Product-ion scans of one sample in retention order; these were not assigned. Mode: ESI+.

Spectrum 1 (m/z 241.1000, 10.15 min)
131.1572 [0.04] 179.1187 [0.40] 180.1021 [1.00] 181.0971 [0.54] 193.0508 [0.17] 194.0536 [0.62] 195.0674 [0.35] 197.0439 [0.20] 198.0854 [0.03] 199.1826 [0.03] 205.0929 [0.03] 209.0874 [0.18] 213.1234 [0.07] 221.1042 [0.06] 222.1003 [0.93] 223.1063 [0.66] 225.1362 [0.03]

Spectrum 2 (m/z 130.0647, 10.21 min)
74.0583 [0.79] 84.0688 [1.00] 85.0232 [0.15] 86.1176 [0.12] 87.0866 [0.46] 98.1263 [0.08] 99.0975 [0.06] 101.0333 [0.03] 102.0980 [0.27] 112.0794 [0.34] 113.0799 [0.14]

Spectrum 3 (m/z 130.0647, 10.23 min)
74.0578 [0.82] 84.0451 [1.00] 85.0977 [0.11] 86.0430 [0.07] 87.0597 [0.40] 88.0610 [0.13] 98.1175 [0.16] 99.1037 [0.08] 101.0311 [0.05] 103.1151 [0.09] 112.1201 [0.27] 113.1049 [0.15]

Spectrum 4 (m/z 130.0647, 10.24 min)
74.0961 [0.67] 84.0376 [1.00] 85.0371 [0.12] 86.0831 [0.11] 86.9829 [0.44] 98.1115 [0.11] 99.1073 [0.12] 100.1318 [0.04] 101.1359 [0.05] 102.1369 [0.30] 103.0692 [0.07] 112.1043 [0.21]

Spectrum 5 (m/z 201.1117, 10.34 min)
101.1205 [0.04] 111.0967 [0.26] 129.0708 [0.85] 145.1275 [0.03] 147.0390 [0.06] 155.1266 [0.02] 157.0663 [0.02] 159.1148 [0.04] 165.0772 [0.02] 169.0609 [0.06] 173.2060 [0.07] 183.0919 [1.00] 183.9984 [0.02]

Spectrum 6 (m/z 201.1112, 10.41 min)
101.0321 [0.04] 111.0559 [0.26] 129.0583 [0.92] 145.1474 [0.03] 147.1304 [0.06] 155.1330 [0.03] 159.1303 [0.05] 169.0181 [0.06] 170.9658 [0.02] 173.1020 [0.06] 183.1176 [1.00]

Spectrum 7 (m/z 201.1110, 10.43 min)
101.1131 [0.04] 111.1281 [0.28] 129.0844 [0.81] 147.0823 [0.06] 153.1524 [0.02] 155.1021 [0.03] 159.1096 [0.03] 169.1359 [0.05] 173.1273 [0.06] 174.1203 [0.02] 183.1072 [1.00]

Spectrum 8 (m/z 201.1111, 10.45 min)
111.0656 [0.26] 129.0808 [0.76] 147.0909 [0.07] 155.1865 [0.02] 157.0349 [0.03] 159.1944 [0.05] 169.1097 [0.07] 173.1162 [0.09] 183.1072 [1.00]

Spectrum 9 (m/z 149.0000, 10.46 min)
93.0408 [0.04] 105.1153 [0.05] 107.1071 [0.10] 116.9829 [0.25] 119.0289 [0.02] 121.0352 [1.00] 122.0820 [0.02] 131.0735 [0.03]

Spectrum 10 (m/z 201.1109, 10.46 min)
101.1203 [0.04] 111.1170 [0.27] 129.0990 [0.84] 145.1929 [0.05] 147.1156 [0.07] 155.0447 [0.03] 157.1339 [0.03] 159.1349 [0.05] 169.1387 [0.08] 173.1128 [0.09] 183.1472 [1.00] 184.2362 [0.02]

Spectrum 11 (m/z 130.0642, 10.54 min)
70.0660 [0.06] 84.0637 [1.00] 85.0358 [0.07] 86.0944 [0.14] 87.0567 [0.32] 88.0679 [0.11] 91.0952 [0.03] 99.1147 [0.08] 101.0990 [0.02] 103.0629 [0.04] 112.1071 [0.20]

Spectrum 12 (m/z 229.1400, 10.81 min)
129.1271 [0.43] 147.1090 [0.44] 169.1906 [0.03] 183.1695 [0.02] 185.1265 [0.03] 186.1250 [0.03] 187.1114 [0.09] 193.1950 [0.12] 197.1833 [0.10] 199.1234 [0.03] 201.1899 [0.08] 211.1535 [1.00] 212.2284 [0.03] 213.0513 [0.04]

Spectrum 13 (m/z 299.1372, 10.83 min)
198.1083 [0.05] 211.1738 [0.05] 212.1631 [0.04] 225.1577 [0.04] 226.1767 [0.08] 227.1857 [0.03] 236.1759 [0.02] 238.1876 [0.08] 239.1875 [0.12] 240.1997 [0.17] 253.2238 [0.04] 254.2253 [0.17] 255.2045 [0.11] 256.2200 [0.06] 257.2232 [0.12] 269.2478 [0.03] 270.2838 [0.02] 271.2311 [1.00] 272.2048 [0.08] 281.2365 [0.07] 282.2194 [0.16] 283.2919 [0.03] 284.2175 [0.26] 285.2439 [0.02]

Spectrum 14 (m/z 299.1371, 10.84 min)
198.1604 [0.04] 211.1769 [0.05] 212.1483 [0.04] 223.1647 [0.02] 225.1787 [0.04] 226.1913 [0.09] 227.2676 [0.04] 238.2015 [0.07] 239.1933 [0.14] 240.2011 [0.18] 253.2316 [0.04] 254.2253 [0.16] 255.2298 [0.12] 256.2059 [0.06] 257.2095 [0.12] 269.2425 [0.04] 271.2385 [1.00] 272.2315 [0.10] 281.2400 [0.08] 282.2020 [0.16] 283.2200 [0.02] 284.2241 [0.27] 285.2142 [0.03]

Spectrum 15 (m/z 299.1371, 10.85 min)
197.0715 [0.02] 198.1053 [0.07] 211.1415 [0.05] 212.1576 [0.06] 225.1149 [0.06] 226.1409 [0.10] 227.1670 [0.05] 238.1920 [0.08] 239.1977 [0.17] 240.1846 [0.20] 241.2053 [0.03] 253.2101 [0.05] 254.2165 [0.18] 255.2488 [0.15] 256.2412 [0.08] 257.2067 [0.15] 269.1985 [0.04] 271.2252 [1.00] 272.2115 [0.12] 281.2398 [0.09] 282.2096 [0.17] 283.2837 [0.03] 284.1914 [0.29] 285.1629 [0.03]

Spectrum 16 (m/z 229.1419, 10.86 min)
111.0278 [0.05] 129.1019 [0.30] 145.1479 [0.02] 147.0740 [0.44] 169.1252 [0.04] 173.1445 [0.04] 183.1836 [0.04] 185.2095 [0.03] 186.0534 [0.02] 193.1687 [0.10] 194.2054 [0.05] 197.1765 [0.08] 198.9781 [0.03] 201.0830 [0.08] 202.1519 [0.02] 211.1609 [1.00] 212.1291 [0.06] 214.1771 [0.03]

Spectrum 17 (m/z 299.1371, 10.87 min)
196.1432 [0.02] 197.1528 [0.03] 198.1397 [0.05] 211.1467 [0.05] 212.1766 [0.07] 225.1873 [0.07] 226.1638 [0.12] 227.1998 [0.06] 236.2076 [0.02] 238.2009 [0.07] 239.2023 [0.19] 240.1918 [0.22] 241.2261 [0.03] 253.2158 [0.05] 254.2085 [0.15] 255.2224 [0.17] 256.1991 [0.07] 257.2183 [0.18] 258.2736 [0.02] 269.2151 [0.04] 270.2461 [0.02] 271.2160 [1.00] 272.2229 [0.12] 281.2474 [0.10] 282.2167 [0.17] 283.1954 [0.02] 284.2163 [0.28] 285.2169 [0.03]

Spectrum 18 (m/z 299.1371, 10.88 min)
197.1401 [0.03] 198.1272 [0.06] 210.1612 [0.02] 211.1498 [0.05] 212.1664 [0.08] 225.1694 [0.08] 226.1556 [0.16] 227.1520 [0.07] 238.2687 [0.05] 239.1760 [0.19] 240.1859 [0.22] 241.2533 [0.03] 253.2184 [0.06] 254.2053 [0.14] 255.2168 [0.19] 256.2824 [0.06] 257.2306 [0.19] 258.2237 [0.02] 267.2771 [0.02] 269.2155 [0.05] 271.2367 [1.00] 272.2186 [0.13] 281.2461 [0.09] 282.2257 [0.15] 283.2269 [0.03] 284.1948 [0.25] 285.2007 [0.04]

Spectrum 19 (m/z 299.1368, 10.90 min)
183.1544 [0.02] 197.0971 [0.04] 198.1794 [0.07] 210.1122 [0.03] 211.0834 [0.05] 212.1192 [0.08] 225.1357 [0.09] 226.1234 [0.18] 227.1511 [0.09] 238.1626 [0.05] 239.1758 [0.22] 240.1583 [0.24] 241.1497 [0.04] 253.2184 [0.06] 254.2098 [0.14] 255.2236 [0.23] 256.1895 [0.07] 257.1797 [0.21] 258.1812 [0.03] 269.1228 [0.05] 270.1997 [0.02] 271.1935 [1.00] 272.1633 [0.14] 281.2420 [0.13] 282.2010 [0.14] 283.1716 [0.03] 284.1831 [0.27] 285.1580 [0.04]

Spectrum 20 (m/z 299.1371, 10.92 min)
197.1677 [0.05] 198.0923 [0.06] 199.1949 [0.03] 211.1167 [0.07] 212.1068 [0.10] 225.1580 [0.14] 226.1505 [0.21] 227.1558 [0.09] 238.2065 [0.06] 239.1683 [0.28] 240.1867 [0.28] 241.2457 [0.05] 253.2039 [0.11] 254.1761 [0.14] 255.2169 [0.29] 256.1772 [0.09] 257.1715 [0.24] 258.2184 [0.03] 267.1930 [0.05] 269.1973 [0.07] 270.1537 [0.03] 271.2224 [1.00] 272.2210 [0.14] 281.2240 [0.23] 282.1816 [0.16] 283.1937 [0.03] 284.1931 [0.27] 285.2290 [0.05]

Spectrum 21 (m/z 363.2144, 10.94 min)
121.1360 [0.11] 147.1804 [0.04] 171.1824 [0.04] 175.1916 [0.03] 187.1777 [0.04] 209.2301 [0.04] 223.2273 [0.06] 225.1978 [0.05] 239.2089 [0.04] 241.2757 [0.09] 243.2278 [0.04] 249.2434 [0.08] 251.2649 [0.08] 263.2702 [0.04] 267.2701 [0.29] 269.2681 [0.14] 273.2628 [0.03] 279.2614 [0.07] 281.3071 [0.16] 285.2988 [0.05] 291.2873 [0.16] 297.3163 [0.23] 299.3188 [0.06] 309.3058 [0.61] 315.3037 [0.07] 327.3408 [1.00] 344.6806 [0.03] 345.3466 [0.53]

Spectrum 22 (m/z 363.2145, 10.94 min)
121.1470 [0.12] 147.1389 [0.04] 171.1546 [0.03] 175.1630 [0.04] 187.1274 [0.04] 201.1361 [0.03] 223.2156 [0.05] 225.1967 [0.05] 231.1902 [0.03] 239.2451 [0.04] 241.2150 [0.09] 243.2592 [0.04] 249.2645 [0.07] 251.2593 [0.08] 263.2827 [0.05] 267.2906 [0.30] 269.2858 [0.14] 273.2892 [0.03] 279.2874 [0.08] 281.3024 [0.17] 285.3123 [0.05] 291.2845 [0.18] 297.3070 [0.20] 309.3386 [0.64] 315.3358 [0.08] 327.3432 [1.00] 345.3126 [0.59] 363.2130 [0.14]

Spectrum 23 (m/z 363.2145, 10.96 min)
121.1127 [0.11] 147.1514 [0.04] 175.1403 [0.03] 187.1870 [0.03] 201.1771 [0.04] 209.1984 [0.04] 223.1896 [0.06] 225.2150 [0.05] 239.1955 [0.04] 241.1785 [0.08] 243.2134 [0.03] 249.2140 [0.08] 251.2507 [0.08] 263.3041 [0.04] 267.2780 [0.29] 269.2594 [0.14] 279.2551 [0.08] 281.2881 [0.14] 285.2835 [0.05] 287.3485 [0.03] 291.2980 [0.17] 297.3108 [0.20] 299.2999 [0.07] 309.2968 [0.60] 315.2823 [0.08] 327.3107 [1.00] 335.2492 [0.03] 345.2880 [0.57]

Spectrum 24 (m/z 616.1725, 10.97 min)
498.7245 [0.02] 542.9697 [0.04] 543.6555 [0.29] 544.7078 [0.04] 557.1040 [1.00] 557.8693 [0.82] 558.7703 [0.05] 598.3414 [0.27] 601.2821 [0.12]

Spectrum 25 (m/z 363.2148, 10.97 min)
121.1112 [0.11] 147.1115 [0.04] 171.0990 [0.03] 201.1388 [0.03] 207.1357 [0.03] 209.1487 [0.04] 223.1917 [0.06] 225.1768 [0.05] 239.2044 [0.04] 241.2238 [0.06] 243.2531 [0.04] 249.2427 [0.09] 251.3031 [0.07] 263.2501 [0.05] 267.2712 [0.28] 269.2883 [0.14] 273.2741 [0.03] 279.2704 [0.08] 281.2552 [0.15] 285.2901 [0.05] 291.2453 [0.16] 297.3113 [0.21] 299.2721 [0.06] 309.2864 [0.55] 315.2859 [0.07] 327.3125 [1.00] 335.2433 [0.04] 345.3090 [0.60]

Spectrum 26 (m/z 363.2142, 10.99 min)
121.0935 [0.10] 147.1528 [0.04] 175.1388 [0.04] 187.2293 [0.04] 201.1073 [0.03] 209.1448 [0.04] 223.1976 [0.05] 225.2057 [0.04] 239.2742 [0.04] 241.2061 [0.07] 243.2328 [0.04] 249.2509 [0.08] 251.1903 [0.08] 253.2205 [0.03] 263.2510 [0.04] 267.2852 [0.27] 269.2425 [0.16] 279.2667 [0.07] 281.2727 [0.16] 285.2221 [0.05] 291.2480 [0.17] 297.2762 [0.21] 299.2724 [0.05] 309.2819 [0.59] 315.2948 [0.08] 327.2986 [1.00] 335.2988 [0.03] 345.3311 [0.61]

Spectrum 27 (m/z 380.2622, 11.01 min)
121.0663 [0.03] 135.0332 [0.02] 138.9944 [0.09] 153.0271 [0.04] 167.0465 [0.27] 181.0446 [0.09] 209.1358 [0.21] 210.0590 [1.00] 279.2282 [0.24] 280.2112 [0.36] 336.2928 [0.02] 362.2959 [0.03]

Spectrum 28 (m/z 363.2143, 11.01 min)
121.1275 [0.11] 147.1549 [0.04] 175.1518 [0.03] 187.0982 [0.04] 201.1290 [0.04] 209.1759 [0.04] 223.2035 [0.06] 225.2211 [0.05] 239.2000 [0.04] 241.2464 [0.08] 243.2223 [0.03] 249.2555 [0.08] 251.2445 [0.07] 263.2495 [0.05] 267.2900 [0.26] 269.2489 [0.14] 273.2356 [0.03] 279.2843 [0.09] 281.2840 [0.14] 285.2560 [0.06] 291.3005 [0.18] 297.2873 [0.21] 299.3086 [0.06] 309.3057 [0.59] 315.3097 [0.07] 327.3211 [1.00] 345.3283 [0.54] 363.2167 [0.09]

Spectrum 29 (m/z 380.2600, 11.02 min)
121.0279 [0.03] 138.9925 [0.07] 153.0441 [0.05] 167.0275 [0.17] 181.0513 [0.09] 209.0643 [0.23] 210.0594 [1.00] 279.2085 [0.14] 280.2037 [0.21] 336.2942 [0.02]

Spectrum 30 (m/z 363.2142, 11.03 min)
121.0928 [0.11] 147.1148 [0.05] 185.1170 [0.03] 187.0513 [0.03] 201.0873 [0.03] 209.1173 [0.04] 223.1816 [0.07] 225.1918 [0.04] 239.1703 [0.05] 241.2395 [0.08] 243.2032 [0.04] 249.1976 [0.09] 251.2299 [0.07] 263.2271 [0.05] 267.2414 [0.25] 269.2558 [0.15] 273.3343 [0.03] 279.2630 [0.07] 281.2728 [0.15] 285.2674 [0.04] 291.2294 [0.16] 297.2724 [0.22] 299.2333 [0.06] 309.2721 [0.61] 315.2479 [0.07] 327.2747 [1.00] 327.8803 [0.05] 345.2735 [0.57]

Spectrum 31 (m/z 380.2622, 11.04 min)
120.9925 [0.02] 135.0125 [0.02] 138.9742 [0.05] 152.9814 [0.05] 167.0431 [0.14] 181.0169 [0.10] 209.1213 [0.20] 210.0500 [1.00] 279.1572 [0.10] 280.1920 [0.16] 336.2663 [0.02]

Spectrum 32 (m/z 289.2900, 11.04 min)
106.1334 [1.00] 107.1043 [0.07] 271.3365 [0.07]

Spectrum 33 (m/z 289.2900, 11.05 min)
88.1159 [0.27] 89.1202 [0.03] 102.1278 [0.02] 106.1185 [1.00] 107.1015 [0.11]

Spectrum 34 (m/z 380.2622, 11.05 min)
134.9989 [0.02] 139.0011 [0.05] 153.0005 [0.05] 167.0293 [0.11] 181.0510 [0.10] 209.1165 [0.23] 210.0695 [1.00] 279.2016 [0.07] 280.2234 [0.10] 336.2960 [0.03]

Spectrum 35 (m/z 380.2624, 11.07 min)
135.0795 [0.02] 139.0103 [0.05] 153.0229 [0.05] 167.0263 [0.09] 181.0526 [0.10] 209.0941 [0.23] 210.0950 [1.00] 211.0553 [0.02] 279.1800 [0.04] 280.2028 [0.07] 336.3822 [0.02]

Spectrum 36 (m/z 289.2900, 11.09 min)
107.1385 [1.00] 203.2239 [0.03] 226.2644 [0.38] 228.9905 [0.02] 232.2052 [0.03] 257.1460 [0.03] 272.2028 [0.06]

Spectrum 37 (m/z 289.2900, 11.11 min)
106.1420 [1.00] 107.1413 [0.04] 271.3392 [0.29]

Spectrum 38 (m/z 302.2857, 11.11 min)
90.1145 [0.03] 103.1208 [0.04] 104.1234 [0.15] 115.1469 [0.03] 129.1533 [0.02] 131.1514 [0.06] 132.1394 [0.45] 141.1478 [0.04] 150.1472 [0.04] 155.1653 [0.06] 159.2044 [0.03] 173.1626 [0.14] 176.1815 [0.03] 183.1764 [0.23] 201.1777 [1.00] 202.1724 [0.39] 219.1620 [0.03] 220.2240 [0.04] 228.2651 [0.08] 285.2963 [0.40]

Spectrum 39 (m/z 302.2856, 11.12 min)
90.0745 [0.02] 103.0776 [0.03] 104.1017 [0.13] 115.1335 [0.03] 127.1719 [0.02] 129.0540 [0.02] 131.0801 [0.05] 132.0947 [0.41] 141.1199 [0.03] 150.1054 [0.04] 155.1206 [0.05] 158.1509 [0.02] 159.1070 [0.03] 173.1258 [0.13] 183.1345 [0.22] 201.1389 [1.00] 202.1348 [0.34] 219.1320 [0.04] 220.1555 [0.03] 228.2408 [0.08] 246.2839 [0.17] 285.2664 [0.33]

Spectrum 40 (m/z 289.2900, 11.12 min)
89.1219 [0.50] 107.1457 [1.00] 110.9012 [0.05] 118.1536 [0.05] 163.1313 [0.03] 174.1995 [0.02] 187.0853 [0.04] 189.2370 [0.05] 201.2513 [0.07] 202.2452 [0.10] 253.2769 [0.04] 257.1443 [0.05] 260.1875 [0.03] 261.2641 [0.03] 268.2459 [0.02]

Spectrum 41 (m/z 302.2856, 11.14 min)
90.1174 [0.03] 103.1088 [0.03] 104.0847 [0.13] 115.1409 [0.03] 129.1049 [0.02] 131.1198 [0.06] 132.1351 [0.39] 141.1239 [0.04] 150.1098 [0.03] 155.1198 [0.05] 158.1772 [0.03] 159.1502 [0.03] 173.1645 [0.13] 176.1748 [0.02] 183.1538 [0.21] 201.1659 [1.00] 202.1550 [0.37] 219.1555 [0.04] 220.1847 [0.04] 228.2569 [0.08] 246.2802 [0.15] 285.2059 [0.26]

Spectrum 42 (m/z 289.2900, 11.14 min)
85.1157 [1.00] 148.0478 [0.08] 159.2030 [0.08] 163.0812 [0.09] 183.2142 [0.16] 184.2146 [0.18] 201.2423 [0.55] 202.2438 [0.96] 203.2355 [0.11] 232.2290 [0.15] 243.2684 [0.18] 257.0647 [0.33] 272.2492 [0.20] 273.2252 [0.14] 274.2485 [0.15] 275.2163 [0.15]

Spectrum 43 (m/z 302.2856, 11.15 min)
103.1078 [0.06] 115.0892 [0.03] 116.1286 [0.02] 129.1235 [0.03] 131.1055 [0.12] 132.0985 [0.57] 141.1126 [0.04] 150.1039 [0.05] 155.1916 [0.06] 158.1534 [0.08] 159.1098 [0.04] 173.1420 [0.13] 176.1547 [0.05] 183.1548 [0.24] 201.1611 [1.00] 202.1432 [0.40] 219.2250 [0.03] 220.2145 [0.04] 228.2786 [0.10] 246.2679 [0.17] 285.2689 [0.19]

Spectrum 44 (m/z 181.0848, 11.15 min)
67.0451 [0.02] 77.0679 [0.03] 79.0755 [0.07] 93.0704 [0.09] 95.0995 [0.09] 109.0787 [0.06] 111.0767 [0.03] 113.0654 [0.03] 121.0529 [0.08] 123.1582 [0.03] 135.0881 [0.20] 137.1092 [0.03] 139.0320 [0.43] 145.1591 [0.03] 149.0285 [0.02] 153.0323 [1.00] 154.0046 [0.03] 163.0686 [0.91]

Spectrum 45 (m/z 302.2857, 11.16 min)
90.0921 [0.03] 103.1171 [0.09] 104.1207 [0.25] 115.0463 [0.03] 129.0826 [0.03] 131.1579 [0.17] 132.1205 [0.75] 141.1533 [0.03] 150.1477 [0.07] 155.1574 [0.05] 158.1617 [0.10] 159.1288 [0.03] 176.1450 [0.07] 183.1750 [0.20] 184.1864 [0.02] 201.1612 [1.00] 202.1412 [0.41] 219.1808 [0.03] 220.1792 [0.04] 228.2687 [0.09] 246.2964 [0.18] 285.2644 [0.13]

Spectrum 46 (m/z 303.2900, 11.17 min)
90.1240 [0.04] 104.1389 [0.37] 129.1618 [0.03] 132.1350 [1.00] 133.0990 [0.08] 150.1483 [0.08] 155.1667 [0.05] 158.1764 [0.16] 159.1629 [0.04] 173.1783 [0.11] 176.1611 [0.11] 183.1492 [0.18] 184.1650 [0.05] 201.1862 [0.81] 202.1457 [0.46] 203.1621 [0.05] 219.1463 [0.03] 220.1880 [0.04] 228.2672 [0.08] 246.2799 [0.13] 247.2842 [0.02] 258.2981 [0.02]

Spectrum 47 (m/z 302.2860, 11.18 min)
90.0540 [0.03] 99.0728 [0.02] 103.0803 [0.15] 104.1050 [0.35] 115.0769 [0.03] 122.1145 [0.02] 129.1737 [0.02] 131.1181 [0.23] 132.0855 [0.90] 141.0916 [0.04] 150.1342 [0.08] 155.1243 [0.04] 157.0814 [0.02] 158.1335 [0.16] 159.1119 [0.04] 173.1051 [0.15] 176.1266 [0.11] 183.1404 [0.22] 184.1474 [0.02] 201.1493 [1.00] 202.1381 [0.43] 219.1339 [0.04] 228.2130 [0.09] 246.2425 [0.15] 258.3246 [0.03] 285.2471 [0.09]

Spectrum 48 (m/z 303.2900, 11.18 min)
105.1396 [0.04] 122.1528 [0.02] 131.1737 [0.27] 132.1405 [1.00] 133.1277 [0.10] 141.1600 [0.03] 150.1406 [0.08] 155.1690 [0.04] 158.1620 [0.15] 159.1663 [0.04] 173.2047 [0.09] 174.1902 [0.02] 176.1829 [0.13] 183.1665 [0.15] 184.1894 [0.05] 201.1842 [0.67] 202.1723 [0.44] 203.1439 [0.06] 219.2257 [0.02] 220.2221 [0.03] 228.2432 [0.06] 246.3052 [0.10] 247.2818 [0.03] 258.3047 [0.02]

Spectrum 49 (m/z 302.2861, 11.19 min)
90.1003 [0.03] 103.1285 [0.13] 104.0963 [0.33] 115.1130 [0.04] 116.1092 [0.03] 122.1018 [0.02] 127.1521 [0.02] 131.1364 [0.25] 132.1405 [1.00] 141.1273 [0.03] 150.1247 [0.08] 155.1698 [0.06] 157.1508 [0.02] 158.1588 [0.14] 159.1919 [0.03] 173.1218 [0.13] 176.1840 [0.12] 183.1809 [0.19] 201.1594 [0.96] 202.1533 [0.41] 219.1784 [0.03] 220.1920 [0.04] 228.2670 [0.09] 246.2798 [0.17] 258.2741 [0.02] 285.2738 [0.06]

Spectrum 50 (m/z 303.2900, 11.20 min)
105.1421 [0.04] 115.1225 [0.02] 116.1535 [0.03] 131.1612 [0.26] 132.1282 [1.00] 133.1131 [0.12] 141.1535 [0.03] 150.1161 [0.08] 155.1586 [0.03] 158.1798 [0.17] 159.1398 [0.04] 170.2203 [0.03] 173.1833 [0.09] 174.1758 [0.02] 176.1843 [0.13] 183.1945 [0.13] 184.1681 [0.04] 201.1676 [0.59] 202.1600 [0.39] 203.1488 [0.06] 219.1593 [0.02] 220.1997 [0.03] 228.2509 [0.05] 246.2814 [0.10] 258.2910 [0.02]

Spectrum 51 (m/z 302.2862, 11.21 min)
90.0816 [0.03] 103.1021 [0.15] 104.1017 [0.33] 116.1236 [0.03] 122.1062 [0.02] 129.1375 [0.02] 131.1208 [0.26] 132.1312 [1.00] 141.1274 [0.04] 150.1142 [0.08] 158.1716 [0.16] 159.1618 [0.03] 173.1156 [0.11] 176.1495 [0.11] 183.1568 [0.18] 184.1866 [0.02] 201.1365 [0.85] 202.1349 [0.39] 219.2007 [0.03] 220.2705 [0.05] 246.2667 [0.15] 258.2623 [0.03] 284.3335 [0.03] 285.3263 [0.03]

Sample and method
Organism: Homo sapiens
Acquired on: LTQ Orbitrap Velos (Thermo Scientific)
Material: maternal plasma
Study: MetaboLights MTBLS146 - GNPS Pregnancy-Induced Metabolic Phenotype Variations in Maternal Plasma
